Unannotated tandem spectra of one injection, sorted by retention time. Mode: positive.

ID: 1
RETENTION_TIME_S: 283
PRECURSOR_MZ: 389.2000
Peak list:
333.140|1.000
332.188|0.613
331.302|0.133
371.260|0.039
372.286|0.021

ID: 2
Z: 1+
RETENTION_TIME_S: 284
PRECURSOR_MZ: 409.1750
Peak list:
391.287|1.000
349.233|0.346
363.277|0.209
390.340|0.169
351.176|0.165
373.400|0.151
321.320|0.133
295.137|0.129
123.115|0.119
223.256|0.092
279.200|0.091
281.211|0.087
237.129|0.084
309.199|0.083
277.109|0.076
293.191|0.073
392.242|0.063
347.379|0.062
365.188|0.060
345.360|0.059
251.295|0.057
325.301|0.052

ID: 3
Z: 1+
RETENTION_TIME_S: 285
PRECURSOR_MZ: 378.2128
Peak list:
361.218|1.000
360.233|0.585
157.181|0.502
343.261|0.416
115.130|0.408
113.092|0.385
97.070|0.323
248.245|0.321
111.115|0.312
359.335|0.289
123.139|0.273
101.135|0.264
137.055|0.166
142.156|0.149
318.106|0.140
311.181|0.122
141.115|0.115
342.350|0.113
195.135|0.094
315.384|0.089
191.181|0.085
192.829|0.085

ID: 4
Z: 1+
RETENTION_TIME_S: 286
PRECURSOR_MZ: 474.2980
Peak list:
457.285|1.000
439.265|0.406
456.401|0.329
455.392|0.298
437.418|0.190
438.474|0.144
397.159|0.097
387.320|0.089
465.861|0.080
123.041|0.068
421.188|0.065
157.103|0.054
155.129|0.053
423.377|0.052
414.342|0.052
255.162|0.051
411.361|0.047
429.283|0.044
227.076|0.043
153.100|0.041
169.160|0.040
195.172|0.038

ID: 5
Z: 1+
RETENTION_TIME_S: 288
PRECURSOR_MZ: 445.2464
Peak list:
427.268|1.000
428.307|0.505
429.163|0.259
385.194|0.211
410.296|0.162
409.127|0.159
347.183|0.097
426.373|0.096
371.189|0.093
399.464|0.091
436.875|0.090
271.051|0.080
433.417|0.073
357.125|0.068
123.077|0.061
273.202|0.059
327.270|0.058
353.203|0.058
383.654|0.056
319.308|0.054
367.344|0.054
375.456|0.054

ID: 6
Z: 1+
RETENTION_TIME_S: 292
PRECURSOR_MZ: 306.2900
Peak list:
289.163|1.000
288.245|0.425
243.233|0.226
271.236|0.140
270.285|0.116
169.146|0.100
207.254|0.080
260.267|0.080
157.194|0.079
264.054|0.064
225.182|0.054
123.067|0.051
185.231|0.050
248.227|0.042
229.072|0.041
97.088|0.040
246.202|0.038
176.057|0.035
278.197|0.032
232.181|0.030
111.126|0.030
145.146|0.028

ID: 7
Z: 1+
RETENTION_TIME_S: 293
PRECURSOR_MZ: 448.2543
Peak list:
431.217|1.000
430.333|0.746
429.334|0.686
318.151|0.375
413.199|0.338
391.197|0.328
169.133|0.247
412.328|0.221
99.057|0.210
115.023|0.210
371.120|0.189
353.206|0.188
157.039|0.182
392.213|0.181
411.395|0.173
112.988|0.143
402.412|0.137
123.099|0.134
97.036|0.130
204.174|0.125
403.304|0.117
109.106|0.116

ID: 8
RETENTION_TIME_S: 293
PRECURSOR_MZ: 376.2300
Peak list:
359.206|1.000
157.065|0.530
341.110|0.489
99.041|0.318
358.444|0.272
97.040|0.130
320.226|0.092
169.078|0.088
113.143|0.085
111.044|0.074
299.157|0.070
123.154|0.064
141.094|0.062
357.348|0.059
316.226|0.058
301.149|0.057
115.100|0.051
153.089|0.049
325.263|0.047
139.061|0.044
215.120|0.044
127.038|0.042

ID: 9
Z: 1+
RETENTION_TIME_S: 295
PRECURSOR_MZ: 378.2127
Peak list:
361.133|1.000
99.014|0.731
360.255|0.662
115.032|0.589
157.028|0.427
343.203|0.413
97.059|0.364
111.112|0.335
141.099|0.334
248.206|0.310
359.303|0.305
123.112|0.284
318.214|0.227
113.099|0.222
95.120|0.220
137.171|0.142
109.075|0.142
326.930|0.127
171.050|0.125
159.057|0.116
300.046|0.111
142.166|0.108

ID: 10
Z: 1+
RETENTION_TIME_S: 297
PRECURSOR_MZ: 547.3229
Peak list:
529.394|1.000
528.629|0.595
530.305|0.507
417.178|0.319
538.154|0.205
489.379|0.175
512.351|0.167
487.288|0.161
459.194|0.146
511.348|0.111
433.335|0.108
515.359|0.106
447.225|0.074
505.291|0.073
403.168|0.073
473.287|0.071
303.187|0.067
211.158|0.062
374.246|0.060
514.341|0.059
496.318|0.058
123.101|0.057

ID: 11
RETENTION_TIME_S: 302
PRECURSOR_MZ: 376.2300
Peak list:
359.181|1.000
157.102|0.487
341.098|0.415
99.009|0.396
358.252|0.219
320.238|0.148
97.036|0.139
113.084|0.092
123.087|0.088
299.119|0.086
169.099|0.085
316.301|0.082
319.150|0.080
357.428|0.076
101.135|0.075
111.046|0.075
115.074|0.066
331.247|0.053
155.126|0.049
141.144|0.049
125.150|0.047
109.123|0.044

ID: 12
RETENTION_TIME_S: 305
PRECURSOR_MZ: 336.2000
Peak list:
318.197|1.000
319.174|0.700
301.219|0.219
115.105|0.183
300.148|0.166
276.281|0.151
290.359|0.150
97.120|0.115
101.108|0.110
278.289|0.094
99.111|0.083
294.108|0.081
138.156|0.075
111.084|0.064
218.248|0.059
195.087|0.058
157.148|0.058
273.172|0.057
250.062|0.056
209.256|0.051
169.156|0.050
163.187|0.047

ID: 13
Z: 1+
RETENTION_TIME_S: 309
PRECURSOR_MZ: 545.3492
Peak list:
527.388|1.000
528.369|0.501
510.318|0.308
485.313|0.299
526.495|0.221
487.275|0.167
509.367|0.167
513.299|0.156
468.400|0.139
415.303|0.127
457.389|0.118
469.339|0.093
447.156|0.091
499.441|0.089
471.331|0.088
323.165|0.087
341.251|0.085
267.151|0.084
413.469|0.083
501.380|0.081
385.281|0.080
355.106|0.079

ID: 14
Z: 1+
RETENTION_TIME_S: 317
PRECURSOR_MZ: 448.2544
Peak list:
430.356|1.000
429.363|0.996
431.227|0.946
318.202|0.326
412.356|0.313
413.275|0.307
411.299|0.291
169.142|0.255
371.231|0.186
403.240|0.163
97.055|0.162
123.159|0.159
99.043|0.150
355.789|0.140
113.001|0.138
115.048|0.136
388.343|0.124
401.336|0.123
109.124|0.119
141.047|0.114
157.082|0.107
187.128|0.095

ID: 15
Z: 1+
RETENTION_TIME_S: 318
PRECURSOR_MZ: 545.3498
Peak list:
536.165|1.000
527.404|0.265
536.953|0.216
528.349|0.112
322.008|0.085
299.783|0.080
510.286|0.060
513.377|0.054
485.247|0.043
344.337|0.042
526.362|0.040
415.173|0.039
365.985|0.038
487.276|0.030
466.051|0.030
323.081|0.025
229.258|0.024
501.442|0.024
255.047|0.023
375.388|0.022
507.337|0.022
441.288|0.021

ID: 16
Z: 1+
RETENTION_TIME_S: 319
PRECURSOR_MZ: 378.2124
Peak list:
361.236|1.000
360.183|0.852
99.001|0.799
157.059|0.644
113.101|0.490
140.980|0.424
97.048|0.422
359.249|0.400
101.061|0.371
248.212|0.369
123.109|0.324
318.184|0.299
343.171|0.251
111.111|0.241
95.132|0.157
290.274|0.152
141.986|0.141
137.021|0.129
265.266|0.127
171.134|0.124
121.127|0.108
139.161|0.101

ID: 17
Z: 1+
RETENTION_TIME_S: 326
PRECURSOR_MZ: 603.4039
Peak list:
287.237|1.000
269.226|0.707
155.011|0.603
361.272|0.375
441.240|0.258
259.241|0.188
121.101|0.171
189.164|0.166
203.180|0.149
317.066|0.122
245.224|0.107
133.102|0.087
585.581|0.079
91.940|0.075
415.024|0.073
152.138|0.073
342.342|0.071
168.809|0.071
381.153|0.070
267.120|0.069
94.077|0.069
175.113|0.067

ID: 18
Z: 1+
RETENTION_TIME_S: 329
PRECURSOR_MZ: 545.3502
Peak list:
272.299|1.000
273.319|0.874
527.441|0.768
528.365|0.353
510.414|0.251
274.318|0.178
536.135|0.161
501.258|0.155
311.183|0.145
485.237|0.137
415.412|0.130
513.384|0.117
255.285|0.112
468.310|0.107
526.455|0.097
509.477|0.083
413.182|0.082
469.382|0.080
429.387|0.076
325.293|0.072
251.216|0.069
361.348|0.067

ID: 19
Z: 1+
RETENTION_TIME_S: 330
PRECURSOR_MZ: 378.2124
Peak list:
361.274|1.000
360.288|0.909
99.134|0.491
96.909|0.444
157.149|0.401
343.273|0.316
123.150|0.271
141.130|0.257
359.378|0.247
101.030|0.243
318.094|0.235
113.142|0.206
142.188|0.140
159.192|0.118
125.138|0.113
109.148|0.110
231.212|0.099
137.135|0.095
334.174|0.090
191.215|0.088
174.018|0.072
227.172|0.071

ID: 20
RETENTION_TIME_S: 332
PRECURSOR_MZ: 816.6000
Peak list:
758.576|1.000
272.256|0.151
757.755|0.143

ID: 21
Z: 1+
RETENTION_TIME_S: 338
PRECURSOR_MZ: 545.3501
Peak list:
273.262|1.000
272.259|0.749
274.265|0.357
100.075|0.024

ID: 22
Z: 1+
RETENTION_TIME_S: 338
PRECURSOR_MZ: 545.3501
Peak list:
273.252|1.000
272.254|0.854
274.232|0.181
527.415|0.093
528.372|0.025

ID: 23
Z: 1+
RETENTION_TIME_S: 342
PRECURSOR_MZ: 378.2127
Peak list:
360.269|1.000
361.132|0.731
97.115|0.441
99.057|0.435
157.015|0.381
115.126|0.361
113.066|0.332
359.442|0.321
141.058|0.260
343.175|0.259
123.054|0.242
101.125|0.217
111.053|0.212
248.212|0.207
318.197|0.183
125.091|0.130
173.180|0.113
142.107|0.109
273.098|0.102
289.328|0.097
321.143|0.088
151.140|0.085

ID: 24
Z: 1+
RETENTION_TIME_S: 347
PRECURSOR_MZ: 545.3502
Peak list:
527.446|1.000
528.352|0.416
485.119|0.253
184.157|0.228
415.373|0.214
526.438|0.197
457.423|0.194
535.939|0.194
510.422|0.152
513.518|0.146
269.152|0.142
487.311|0.136
237.061|0.132
429.190|0.127
499.248|0.122
509.523|0.118
445.016|0.106
387.228|0.096
383.326|0.096
468.404|0.095
313.275|0.088
443.370|0.086

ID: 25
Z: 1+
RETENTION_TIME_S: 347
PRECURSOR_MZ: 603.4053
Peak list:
545.393|1.000
491.306|0.328
321.231|0.186
277.247|0.185
559.405|0.108
515.366|0.102
177.117|0.070
133.084|0.060
585.440|0.045
299.210|0.043
279.139|0.041
309.249|0.040
221.128|0.037
235.108|0.036
265.129|0.034
303.256|0.029
175.172|0.029
403.323|0.028
233.219|0.027
255.176|0.026
447.398|0.024
353.296|0.021

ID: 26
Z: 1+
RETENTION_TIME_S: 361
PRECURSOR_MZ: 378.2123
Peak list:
360.301|1.000
361.271|0.638
99.006|0.381
157.120|0.378
115.000|0.355
359.313|0.309
248.186|0.271
123.135|0.220
343.263|0.208
141.124|0.191
101.131|0.181
111.102|0.163
85.107|0.142
317.942|0.123
109.088|0.122
121.071|0.111
322.216|0.109
320.288|0.108
332.189|0.100
342.335|0.089
142.165|0.088
131.118|0.085

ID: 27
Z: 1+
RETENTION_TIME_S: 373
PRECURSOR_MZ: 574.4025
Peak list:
557.317|1.000
556.480|0.967
555.514|0.848
539.301|0.636
480.773|0.342
481.554|0.323
277.202|0.239
497.399|0.185
538.479|0.155
487.233|0.153
521.387|0.146
565.377|0.143
537.488|0.133
516.452|0.133
459.374|0.115
514.414|0.105
463.365|0.101
465.479|0.098
471.429|0.091
427.475|0.087
445.221|0.087
383.342|0.083

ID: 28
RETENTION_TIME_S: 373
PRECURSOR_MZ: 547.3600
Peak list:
528.519|1.000
440.292|0.657
274.085|0.646
424.133|0.627
436.431|0.622
179.948|0.614
183.123|0.595
250.175|0.564
278.216|0.559
97.064|0.553
453.846|0.550
446.750|0.544
485.496|0.541
471.060|0.532
157.159|0.526

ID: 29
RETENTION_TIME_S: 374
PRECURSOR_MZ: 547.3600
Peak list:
529.425|1.000
530.360|0.582
528.586|0.306
487.217|0.184
451.291|0.175
511.328|0.144
459.272|0.119
515.395|0.117
417.255|0.111
363.280|0.106
512.352|0.079
364.283|0.077
489.328|0.075
433.286|0.072
503.386|0.065
345.248|0.058
452.374|0.055
485.408|0.049
405.404|0.049
445.200|0.048
403.334|0.048
470.518|0.045

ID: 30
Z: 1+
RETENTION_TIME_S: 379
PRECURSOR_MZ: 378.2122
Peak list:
360.277|1.000
361.191|0.739
359.276|0.543
99.129|0.495
157.129|0.405
115.045|0.362
97.043|0.325
111.110|0.248
113.110|0.245
123.154|0.229
248.248|0.227
101.056|0.224
342.415|0.195
141.122|0.185
343.215|0.173
318.163|0.172
231.132|0.168
137.053|0.117
125.029|0.108
333.283|0.103
142.111|0.103
95.042|0.102

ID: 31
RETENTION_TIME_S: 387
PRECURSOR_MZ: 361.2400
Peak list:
343.263|1.000
259.249|0.689
344.209|0.393
132.169|0.283
319.330|0.118
325.333|0.114
235.255|0.113
326.203|0.099
287.189|0.090
269.173|0.090
273.317|0.085
303.275|0.082
317.376|0.079
217.232|0.077
203.077|0.070
163.136|0.068
315.356|0.068
185.174|0.063
333.288|0.060
221.236|0.059
316.323|0.059
165.085|0.057

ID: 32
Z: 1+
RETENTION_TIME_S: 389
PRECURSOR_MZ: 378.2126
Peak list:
360.302|1.000
361.180|0.527
99.121|0.417
359.418|0.366
157.075|0.284
115.152|0.281
317.971|0.232
141.061|0.214
248.182|0.204
101.081|0.185
113.059|0.176
111.106|0.161
343.159|0.124
231.236|0.121
342.338|0.117
123.063|0.104
195.106|0.099
137.113|0.088
125.152|0.081
142.098|0.079
289.317|0.074
131.056|0.072

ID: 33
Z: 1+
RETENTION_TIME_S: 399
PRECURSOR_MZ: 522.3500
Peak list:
184.074|1.000
185.077|0.393
186.078|0.263
504.337|0.033
104.107|0.029

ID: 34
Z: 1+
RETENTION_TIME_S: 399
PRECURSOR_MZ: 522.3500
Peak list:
504.415|1.000
184.083|0.974
503.455|0.397
185.092|0.370
186.086|0.236
502.484|0.035
124.992|0.022

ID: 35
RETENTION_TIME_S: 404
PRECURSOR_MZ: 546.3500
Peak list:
184.074|1.000
104.107|0.400
185.077|0.305
546.345|0.289
186.078|0.148
105.110|0.116
527.334|0.083
528.335|0.078

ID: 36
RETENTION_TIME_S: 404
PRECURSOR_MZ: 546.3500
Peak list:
527.383|1.000
528.415|0.466
529.441|0.286
184.086|0.283
185.106|0.080

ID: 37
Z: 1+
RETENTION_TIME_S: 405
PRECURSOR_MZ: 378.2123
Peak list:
360.298|1.000
361.236|0.615
99.079|0.505
359.332|0.493
123.129|0.319
115.087|0.307
157.073|0.298
248.232|0.275
97.096|0.270
141.057|0.242
342.304|0.191
113.111|0.183
343.244|0.153
137.124|0.124
332.401|0.115
318.306|0.100
331.269|0.099
231.126|0.096
142.162|0.083
249.286|0.076
171.207|0.074
341.396|0.073

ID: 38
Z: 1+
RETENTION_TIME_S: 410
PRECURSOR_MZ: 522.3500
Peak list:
184.074|1.000
104.107|0.395
185.077|0.356
186.078|0.228
522.346|0.155
105.110|0.134
504.335|0.084
503.333|0.028

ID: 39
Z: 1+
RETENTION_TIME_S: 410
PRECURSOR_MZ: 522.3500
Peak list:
504.349|1.000
503.357|0.927
184.058|0.399
185.046|0.146
186.070|0.060
502.343|0.047

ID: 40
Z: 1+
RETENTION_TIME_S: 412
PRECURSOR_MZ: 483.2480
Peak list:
184.074|1.000
483.249|0.661
104.107|0.389
146.982|0.215
337.274|0.115
464.314|0.085
185.077|0.046
299.259|0.034
439.222|0.028
258.110|0.023

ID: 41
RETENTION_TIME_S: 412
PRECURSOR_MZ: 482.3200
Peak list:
464.379|1.000
184.104|0.291
104.112|0.100
465.399|0.046

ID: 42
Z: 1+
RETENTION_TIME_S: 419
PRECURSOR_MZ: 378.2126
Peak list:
360.333|1.000
361.288|0.548
99.027|0.391
359.293|0.321
248.103|0.282
157.060|0.264
115.109|0.221
318.197|0.191
343.183|0.188
141.167|0.166
101.066|0.165
123.039|0.156
113.107|0.138
342.425|0.133
155.079|0.127
195.204|0.126
301.245|0.094
159.159|0.085
171.180|0.076
191.208|0.076
177.206|0.067
109.128|0.067

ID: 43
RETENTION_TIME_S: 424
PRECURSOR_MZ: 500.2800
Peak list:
457.233|1.000
500.279|0.162
439.223|0.139
337.274|0.041

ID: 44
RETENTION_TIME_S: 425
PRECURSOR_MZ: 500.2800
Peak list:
439.269|1.000
457.281|0.918
482.348|0.200
483.353|0.055
481.551|0.034

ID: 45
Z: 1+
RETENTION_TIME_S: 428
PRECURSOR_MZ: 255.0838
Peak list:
237.176|1.000
195.092|0.557
219.219|0.271
209.181|0.205
213.124|0.134
167.157|0.110
197.176|0.077
191.217|0.056
124.974|0.045
153.164|0.043
169.081|0.042
181.227|0.042
227.264|0.040
177.170|0.036
199.010|0.033
201.222|0.031
223.245|0.030
218.162|0.029
212.174|0.026
111.132|0.025
184.991|0.024
141.097|0.022

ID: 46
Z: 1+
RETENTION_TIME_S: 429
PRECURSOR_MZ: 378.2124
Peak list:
360.334|1.000
361.171|0.771
99.046|0.558
359.352|0.313
157.073|0.307
318.180|0.306
115.040|0.280
248.305|0.268
342.257|0.240
123.147|0.236
113.074|0.233
141.148|0.199
343.209|0.186
231.131|0.172
139.177|0.159
95.116|0.147
195.158|0.140
341.404|0.106
137.148|0.096
262.193|0.092
320.266|0.090
109.065|0.089

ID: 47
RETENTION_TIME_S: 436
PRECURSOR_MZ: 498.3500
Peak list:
184.073|1.000
185.077|0.365
186.078|0.212
498.347|0.075
104.107|0.072
480.335|0.041
479.330|0.025

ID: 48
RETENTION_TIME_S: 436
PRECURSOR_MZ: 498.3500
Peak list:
479.306|1.000
184.032|0.862
480.358|0.359
185.039|0.286
186.042|0.077

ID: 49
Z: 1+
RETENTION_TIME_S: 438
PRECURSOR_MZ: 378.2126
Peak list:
360.328|1.000
361.214|0.873
99.031|0.400
359.416|0.357
113.090|0.326
157.117|0.320
115.070|0.312
195.099|0.262
318.111|0.257
141.063|0.253
97.110|0.244
248.201|0.241
123.111|0.230
101.138|0.176
342.393|0.160
343.248|0.127
137.158|0.115
125.123|0.096
231.014|0.092
289.274|0.091
290.272|0.087
336.290|0.086

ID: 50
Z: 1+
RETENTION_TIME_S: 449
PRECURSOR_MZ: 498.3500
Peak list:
184.074|1.000
104.107|0.363
185.077|0.309
186.078|0.116
498.346|0.109
105.110|0.101
479.333|0.067
480.335|0.055
314.277|0.021

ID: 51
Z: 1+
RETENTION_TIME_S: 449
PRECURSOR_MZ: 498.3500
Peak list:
479.469|1.000
184.199|0.359
480.273|0.301
185.139|0.115
186.153|0.021

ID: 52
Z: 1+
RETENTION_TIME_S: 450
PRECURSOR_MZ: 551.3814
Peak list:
492.308|1.000
146.982|0.995
346.334|0.560
551.382|0.206
368.316|0.062
491.303|0.025

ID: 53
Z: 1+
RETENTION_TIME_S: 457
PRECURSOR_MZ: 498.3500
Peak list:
184.073|1.000
104.107|0.414
185.077|0.340
186.078|0.189
498.346|0.185
105.110|0.112
480.336|0.079
479.333|0.052

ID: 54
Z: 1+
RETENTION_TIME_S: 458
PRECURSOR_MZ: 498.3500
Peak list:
479.374|1.000
480.328|0.431
184.056|0.318
185.056|0.105
104.091|0.068
186.049|0.032
105.114|0.029
478.344|0.023

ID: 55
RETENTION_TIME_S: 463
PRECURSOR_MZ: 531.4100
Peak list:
184.074|1.000
104.107|0.413
531.403|0.351
185.077|0.318
186.078|0.151
105.110|0.124
512.393|0.119
513.395|0.112

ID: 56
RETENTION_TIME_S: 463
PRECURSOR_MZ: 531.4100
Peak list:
512.403|1.000
513.393|0.299
184.069|0.250
185.064|0.076

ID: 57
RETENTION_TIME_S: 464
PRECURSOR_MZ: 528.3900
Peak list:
184.073|1.000
528.393|0.506
104.107|0.429
510.383|0.118

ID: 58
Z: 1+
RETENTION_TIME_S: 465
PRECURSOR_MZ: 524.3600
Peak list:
505.401|1.000
506.390|0.321
184.077|0.251
185.086|0.077

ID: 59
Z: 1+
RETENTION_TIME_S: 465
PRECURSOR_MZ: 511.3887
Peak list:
511.389|1.000
452.316|0.149
163.016|0.038
453.320|0.028
184.074|0.022
125.000|0.020
181.026|0.017
272.297|0.006
316.323|0.005

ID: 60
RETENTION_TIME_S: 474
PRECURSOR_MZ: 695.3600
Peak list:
686.633|1.000
635.399|0.588
677.497|0.572
657.003|0.387
565.397|0.337
581.379|0.272
678.481|0.270
637.458|0.264
311.252|0.187
607.470|0.183
687.395|0.167
658.964|0.157
676.668|0.153
465.282|0.150
509.360|0.148
634.448|0.147
621.282|0.143
307.025|0.142
651.696|0.142
609.657|0.141
605.613|0.134
411.425|0.130

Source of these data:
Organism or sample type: Homo sapiens
Instrument: LTQ Velos ETD
Study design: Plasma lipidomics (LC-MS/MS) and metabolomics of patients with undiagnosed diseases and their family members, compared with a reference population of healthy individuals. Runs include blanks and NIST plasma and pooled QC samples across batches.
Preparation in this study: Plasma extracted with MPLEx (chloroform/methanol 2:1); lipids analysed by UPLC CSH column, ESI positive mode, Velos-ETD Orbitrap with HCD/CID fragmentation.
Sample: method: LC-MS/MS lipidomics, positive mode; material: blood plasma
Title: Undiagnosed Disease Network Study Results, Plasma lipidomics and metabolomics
